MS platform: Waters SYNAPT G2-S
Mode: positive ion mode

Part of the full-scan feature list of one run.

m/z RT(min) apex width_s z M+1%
192.949 5.00 9.5e2 80 - -
158.962 5.00 7.5e2 154 - -
411.237 5.00 6.8e2 32 - -
131.951 5.00 5.3e2 77 - -
227.885 5.00 5.1e2 40 - -
177.958 5.00 3.4e2 40 - -
101.940 5.00 2.7e2 40 - -
359.167 5.06 2.3e3 12 - -
191.941 5.06 1.5e3 90 - -
144.993 5.06 1.3e3 48 - -
112.957 5.06 1.2e3 178 - -
236.939 5.06 1.0e3 77 - -
218.929 5.06 9.8e2 127 - -
159.957 5.06 8.3e2 69 - -
138.965 5.06 6.0e2 77 - -
431.125 5.06 3.3e2 32 - -
195.913 5.14 3.1e3 102 - -
233.078 5.14 1.9e3 20 - -
229.142 5.14 1.9e3 16 - -
130.967 5.14 1.1e3 146 - -
214.918 5.14 6.9e2 69 - -
187.112 5.14 5.9e2 25 - -
159.080 5.14 5.4e2 23 - -
117.960 5.14 3.3e2 60 - -
425.142 5.20 2.7e3 20 - -
123.081 5.20 2.1e3 25 - -
175.076 5.20 1.7e3 20 - -
209.939 5.20 8.6e2 72 - -
141.960 5.20 6.8e2 80 - -
142.967 5.20 6.4e2 85 - -
437.175 5.20 5.2e2 28 - -
209.928 5.20 5.0e2 80 - -
166.959 5.20 4.9e2 53 - -
519.124 5.28 2.6e3 23 - -
513.108 5.28 2.5e3 12 - -
337.076 5.28 2.3e3 12 - -
107.050 5.28 1.0e3 36 - -
421.146 5.28 9.2e2 20 - -
331.209 5.28 6.1e2 23 - -
195.088 5.28 6.0e2 72 - -
196.097 5.28 3.4e2 20 - -
401.178 5.33 3.3e3 20 - -
115.055 5.33 3.1e3 12 - -
245.895 5.33 1.5e3 85 - -
209.051 5.33 1.1e3 23 - -
115.965 5.33 9.7e2 184 - -
168.103 5.33 7.2e2 33 - -
113.964 5.39 3.3e3 191 - -
137.097 5.39 1.4e3 40 - -
167.918 5.39 1.3e3 77 - -
151.923 5.39 1.2e3 85 - -
102.014 5.39 1.0e3 166 - -
125.987 5.39 1.0e3 186 - -
269.910 5.39 6.2e2 69 - -
309.938 5.39 6.0e2 80 - -
150.915 5.39 4.5e2 60 - -
223.907 5.39 2.5e2 25 - -
190.934 5.47 3.4e3 102 - -
268.911 5.47 3.3e3 77 - -
313.165 5.47 1.1e3 25 - -
181.933 5.47 7.6e2 80 - -
279.865 5.47 3.4e2 32 - -
137.988 5.53 3.1e3 176 - -
373.147 5.53 7.9e2 25 - -
149.908 5.53 3.7e2 45 - -
125.097 5.61 3.3e3 17 - -
140.069 5.61 2.3e3 178 - -
277.108 5.61 8.0e2 17 - -
214.987 5.67 2.0e3 49 - -
170.997 5.67 1.2e3 29 - -
415.157 5.67 7.8e2 50 - -
372.238 5.81 3.0e3 20 - -
356.243 5.81 2.8e3 20 - -
128.063 5.81 2.6e3 84 - -
157.102 5.81 2.6e3 20 - -
183.117 5.81 2.5e3 25 - -
211.149 5.81 2.4e3 50 - -
201.128 5.81 2.3e3 91 - -
155.086 5.81 1.9e3 58 - -
423.163 5.81 1.6e3 16 - -
196.976 5.81 1.4e3 33 - -
229.158 5.81 1.1e3 20 - -
137.060 5.87 3.3e3 50 - -
217.123 5.87 2.7e3 79 - -
467.188 5.87 2.3e3 82 - -
151.076 5.87 1.9e3 20 - -
530.248 5.87 1.8e3 21 - -
488.249 5.87 1.4e3 20 - -
205.087 5.87 1.2e3 24 - -
159.081 5.87 7.8e2 21 - -
413.214 5.95 2.3e3 12 - -
193.087 5.95 1.6e3 34 - -
469.166 5.95 1.5e3 16 - -
247.133 5.95 1.5e3 63 - -
432.193 5.95 1.2e3 29 - -
152.986 5.95 1.0e3 42 - -
433.145 6.01 2.9e3 41 - -
429.146 6.01 1.3e3 21 - -
161.097 6.09 3.1e3 29 - -
499.214 6.09 3.1e3 36 - -
